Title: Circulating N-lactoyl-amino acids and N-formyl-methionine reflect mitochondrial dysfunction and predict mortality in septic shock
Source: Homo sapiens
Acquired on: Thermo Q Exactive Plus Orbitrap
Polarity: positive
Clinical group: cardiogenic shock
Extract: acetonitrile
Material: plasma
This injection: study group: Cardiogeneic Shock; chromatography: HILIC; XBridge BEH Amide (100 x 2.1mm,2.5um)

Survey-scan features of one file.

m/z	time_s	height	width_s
230.096	314	1.1e6	6
164.092	314	8.5e5	5
344.134	314	6.1e5	5
80.948	314	5.8e5	12
259.005	314	5.1e5	5
412.197	314	4.8e5	6
235.058	314	4.5e5	4
350.154	314	4.0e5	5
343.064	314	3.2e5	6
285.116	314	2.3e5	6
82.945	314	2.0e5	13
276.070	314	1.9e5	6
283.140	314	1.5e5	4
391.212	314	1.5e5	5
209.086	314	1.4e5	5
541.083	314	1.3e5	5
547.103	314	1.1e5	10
255.120	314	9.3e4	6
479.229	314	8.8e4	19
254.100	314	7.1e4	6
252.078	315	1.2e6	5
413.142	315	5.5e5	6
128.071	315	5.1e5	8
366.116	315	4.5e5	6
240.062	315	3.5e5	5
372.136	315	3.1e5	5
190.107	315	2.9e5	8
471.260	315	1.9e5	7
191.103	315	1.7e5	7
268.052	315	1.6e5	4
202.082	315	1.5e5	5
208.118	315	1.3e5	6
289.071	315	1.3e5	12
386.124	315	1.2e5	9
288.088	315	1.2e5	9
208.089	315	1.2e5	8
112.051	315	9.4e4	14
225.035	315	9.3e4	7
213.085	315	8.7e4	5
265.116	315	6.4e4	7
